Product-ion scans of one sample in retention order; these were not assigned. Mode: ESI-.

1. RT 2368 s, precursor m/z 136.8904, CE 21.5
m/z intensity
70.0989 2.8
70.1030 11.3
93.0331 6.9
136.8905 100.0

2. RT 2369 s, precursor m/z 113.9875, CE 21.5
m/z intensity
68.9942 69.2
69.9976 65.1
97.9299 100.0
113.9875 9.4

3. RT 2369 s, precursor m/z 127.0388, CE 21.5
m/z intensity
70.2573 100.0
70.2616 55.6
83.0485 28.7
94.5074 15.9
127.0386 34.4

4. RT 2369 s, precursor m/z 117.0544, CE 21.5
m/z intensity
99.9243 100.0
100.9245 15.1

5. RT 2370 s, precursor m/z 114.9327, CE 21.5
m/z intensity
68.9941 2.6
97.9298 9.8
99.9243 86.6
114.9327 100.0

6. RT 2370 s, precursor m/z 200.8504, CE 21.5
m/z intensity
99.9242 100.0
156.8937 12.6

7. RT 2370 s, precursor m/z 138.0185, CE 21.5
m/z intensity
69.0996 4.3
108.0199 4.8
118.9087 4.9
138.0184 100.0

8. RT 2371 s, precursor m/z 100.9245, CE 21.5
m/z intensity
99.9243 30.0
100.9246 23.1
100.9321 100.0
100.9662 0.7

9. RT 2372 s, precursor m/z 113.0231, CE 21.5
m/z intensity
68.9942 100.0

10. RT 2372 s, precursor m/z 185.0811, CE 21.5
m/z intensity
99.9245 14.2
123.0803 9.9
125.0960 32.3
140.8989 49.6
141.0910 100.0
156.8938 86.7
185.0807 64.6

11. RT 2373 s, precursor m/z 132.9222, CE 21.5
m/z intensity
100.9322 8.8
115.9194 100.0
116.9194 3.7
132.9222 18.6

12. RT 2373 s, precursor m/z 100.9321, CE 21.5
m/z intensity
99.9243 26.1
100.8967 0.5
100.9245 19.1
100.9320 100.0
100.9647 0.8

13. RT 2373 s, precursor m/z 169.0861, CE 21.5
m/z intensity
71.0488 10.0
83.0483 4.9
100.0404 4.1
125.0594 10.9
125.0959 100.0
132.8722 4.9
134.8945 4.7
169.0860 47.4

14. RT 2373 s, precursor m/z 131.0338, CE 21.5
m/z intensity
52.9434 3.0
56.0361 3.2
85.0643 9.5
87.0436 21.6
99.9243 31.8
113.9248 100.0
118.9541 3.3
131.0335 15.2

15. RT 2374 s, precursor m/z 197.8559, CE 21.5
m/z intensity
97.9297 3.3
98.0906 3.0
153.0913 4.9
197.8558 100.0

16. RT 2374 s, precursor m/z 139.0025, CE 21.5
m/z intensity
111.0072 100.0
139.0026 99.2

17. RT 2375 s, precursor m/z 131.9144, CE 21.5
m/z intensity
99.9244 5.4
100.9322 6.9
115.9193 100.0

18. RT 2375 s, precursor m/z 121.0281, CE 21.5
m/z intensity
94.0284 5.9
121.0282 100.0

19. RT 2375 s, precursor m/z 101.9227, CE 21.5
m/z intensity
99.9244 100.0
101.9227 60.8

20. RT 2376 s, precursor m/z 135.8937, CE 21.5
m/z intensity
63.9827 4.3
71.0811 12.8
71.0852 10.0
122.8598 4.4
123.0878 4.4
135.8935 100.0

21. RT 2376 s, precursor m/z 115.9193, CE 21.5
m/z intensity
70.4955 2.4
99.9243 11.1
115.9193 100.0

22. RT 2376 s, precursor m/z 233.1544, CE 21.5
m/z intensity
81.8893 1.0
83.0486 1.4
84.1100 0.8
159.0647 2.0
188.9416 1.9
212.9812 0.9
233.1543 100.0

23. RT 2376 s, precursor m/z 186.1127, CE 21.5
m/z intensity
70.1019 2.0
99.9243 2.8
125.0958 64.3
142.8969 10.4
158.8918 13.9
186.1126 100.0

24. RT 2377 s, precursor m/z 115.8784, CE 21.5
m/z intensity
70.9803 5.0
99.9243 100.0
115.8785 5.1

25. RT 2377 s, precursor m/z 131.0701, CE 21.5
m/z intensity
85.0642 10.3
87.0435 20.8
98.9375 7.4
99.9244 36.0
113.0228 4.2
113.9249 100.0
131.0701 18.8

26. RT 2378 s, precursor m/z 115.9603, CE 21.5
m/z intensity
71.0133 9.6
99.9243 100.0
115.9602 5.8

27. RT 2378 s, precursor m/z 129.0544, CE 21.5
m/z intensity
84.9372 21.8
85.0279 64.1
94.8826 17.2
98.0915 16.0
99.9243 100.0
101.0232 26.9
115.1312 15.4
129.0543 31.2

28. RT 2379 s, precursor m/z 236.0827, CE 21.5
m/z intensity
76.0383 12.4
87.9242 11.7
91.9298 28.7
103.9188 26.8
146.9371 14.5
171.9807 11.0
174.0085 26.2
176.0242 79.5
178.0402 100.0
200.8512 20.6
236.0829 22.2

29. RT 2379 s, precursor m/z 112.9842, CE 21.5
m/z intensity
68.9942 100.0
112.9842 10.3

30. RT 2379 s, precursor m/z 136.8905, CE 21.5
m/z intensity
70.0982 2.4
70.1022 13.3
93.0330 8.5
109.0281 1.6
113.8984 1.5
121.1590 1.3
136.8905 100.0

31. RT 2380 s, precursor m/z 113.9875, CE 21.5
m/z intensity
63.0913 4.8
68.9942 64.2
69.9976 57.8
97.9298 100.0
113.9877 12.7

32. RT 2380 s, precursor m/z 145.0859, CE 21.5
m/z intensity
83.0489 2.4
99.9241 4.9
100.9322 82.9
101.0594 3.5
101.9323 9.0
115.9193 100.0
116.9193 10.8
116.9270 3.2

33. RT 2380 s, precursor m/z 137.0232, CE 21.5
m/z intensity
80.0553 17.2
93.0334 86.6
119.9225 19.0
137.0237 100.0

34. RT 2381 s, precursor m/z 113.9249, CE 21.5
m/z intensity
51.0607 0.6
68.9942 8.1
69.9976 6.9
78.9017 0.6
88.8790 0.6
97.9299 11.0
113.9249 100.0

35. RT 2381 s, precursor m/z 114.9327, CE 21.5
m/z intensity
68.9942 3.0
97.9298 9.1
99.9243 79.3
114.9327 100.0

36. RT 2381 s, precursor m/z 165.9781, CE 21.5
m/z intensity
153.9788 0.9
165.9780 100.0

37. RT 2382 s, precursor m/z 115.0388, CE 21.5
m/z intensity
97.9300 9.5
99.9243 100.0

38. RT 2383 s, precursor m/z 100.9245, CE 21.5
m/z intensity
99.9243 28.9
100.8968 0.5
100.9246 22.0
100.9321 100.0
100.9635 0.6

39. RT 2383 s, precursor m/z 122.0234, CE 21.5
m/z intensity
70.0113 69.9
94.0283 29.4
95.0122 6.4
100.8684 6.4
100.9308 6.1
109.0875 6.6
122.0235 100.0

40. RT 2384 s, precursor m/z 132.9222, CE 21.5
m/z intensity
100.9322 8.6
115.9193 100.0
116.9196 4.4
132.9222 21.1

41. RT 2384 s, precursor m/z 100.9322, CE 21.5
m/z intensity
99.9243 26.5
100.9245 18.5
100.9320 100.0
100.9675 0.5

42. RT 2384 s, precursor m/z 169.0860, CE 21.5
m/z intensity
70.9227 15.2
70.9269 8.4
71.0486 8.0
97.0645 5.8
97.9249 4.4
125.0592 5.4
125.0959 100.0
141.0909 5.1
169.0862 40.3

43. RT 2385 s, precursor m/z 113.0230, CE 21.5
m/z intensity
68.9942 100.0

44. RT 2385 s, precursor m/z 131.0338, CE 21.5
m/z intensity
85.0645 8.4
87.0437 27.4
98.9376 4.6
99.9244 29.8
113.9249 100.0
131.0337 10.1

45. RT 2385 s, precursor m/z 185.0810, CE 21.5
m/z intensity
53.0071 8.7
88.9274 8.1
97.0644 10.0
99.9242 16.1
123.0797 10.9
125.0958 34.3
140.8986 38.4
141.0910 100.0
156.8940 89.8
185.0811 85.2

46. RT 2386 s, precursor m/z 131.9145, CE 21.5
m/z intensity
99.9243 6.8
100.9321 7.7
115.9193 100.0

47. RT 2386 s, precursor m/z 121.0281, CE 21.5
m/z intensity
94.0283 7.2
121.0281 100.0

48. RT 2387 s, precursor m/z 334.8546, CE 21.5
m/z intensity
115.9191 7.7
139.1222 6.7
148.1299 7.3
198.2448 7.3
244.8231 100.0
303.8361 8.3
316.0941 8.0

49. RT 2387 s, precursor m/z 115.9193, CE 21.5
m/z intensity
70.4962 1.8
99.9243 11.4
115.9193 100.0

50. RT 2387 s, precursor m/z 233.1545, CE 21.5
m/z intensity
83.0487 1.1
85.8641 0.8
97.0644 1.0
101.9217 0.8
159.0638 1.0
176.7900 0.8
188.9419 2.6
233.1542 100.0

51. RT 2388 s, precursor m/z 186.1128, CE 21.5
m/z intensity
55.9550 2.1
99.9241 4.3
102.0866 2.4
125.0959 61.0
142.8969 9.9
158.8916 9.8
186.1127 100.0

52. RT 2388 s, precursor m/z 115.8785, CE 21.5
m/z intensity
99.9243 100.0
115.8789 5.6

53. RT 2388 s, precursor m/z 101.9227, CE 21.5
m/z intensity
99.9243 100.0
101.9227 64.6

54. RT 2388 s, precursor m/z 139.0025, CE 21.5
m/z intensity
50.1011 7.2
51.5826 5.6
69.6034 100.0
88.2639 6.1
97.2662 9.3
111.0072 17.7
139.0027 21.8

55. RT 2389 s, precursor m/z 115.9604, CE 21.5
m/z intensity
69.9053 24.0
99.9243 100.0

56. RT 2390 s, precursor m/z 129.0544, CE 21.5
m/z intensity
69.8799 20.9
85.0279 100.0
91.9105 22.4
97.9528 24.0
99.9244 82.2
129.0547 34.8

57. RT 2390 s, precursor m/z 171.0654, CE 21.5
m/z intensity
109.0643 18.9
115.1346 9.1
127.0749 100.0
127.1113 16.5
171.0653 50.3

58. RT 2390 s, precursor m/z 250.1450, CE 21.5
m/z intensity
71.1861 6.4
71.1910 15.3
71.1946 9.7
71.1979 4.8
87.9954 4.4
88.1998 4.7
104.8994 4.3
129.4755 4.1
250.1447 100.0

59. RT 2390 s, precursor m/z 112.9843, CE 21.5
m/z intensity
68.9942 100.0
112.9842 9.8

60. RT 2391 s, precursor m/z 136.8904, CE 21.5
m/z intensity
57.0639 1.1
70.0942 1.0
93.0331 10.0
122.9718 1.2
136.8905 100.0

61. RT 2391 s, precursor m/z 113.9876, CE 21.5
m/z intensity
68.9942 92.9
69.9976 76.4
97.9298 100.0
113.9877 15.3

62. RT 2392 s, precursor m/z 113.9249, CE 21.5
m/z intensity
68.9942 10.3
69.9975 7.6
70.8847 1.1
70.8889 3.0
96.8970 0.8
97.9299 12.0
110.9447 0.6
113.9249 100.0

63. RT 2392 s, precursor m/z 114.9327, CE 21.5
m/z intensity
68.9942 3.4
97.9298 10.7
99.9243 89.6
114.9327 100.0

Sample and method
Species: Solanum lycopersicum
Mass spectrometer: Thermo Q Exactive Plus Orbitrap
Extract: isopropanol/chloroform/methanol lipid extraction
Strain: Moneymaker
Treatment: hypoxia (48 h waterlogging)
Material: roots
Method: C30 reversed phase, negative mode
Sample: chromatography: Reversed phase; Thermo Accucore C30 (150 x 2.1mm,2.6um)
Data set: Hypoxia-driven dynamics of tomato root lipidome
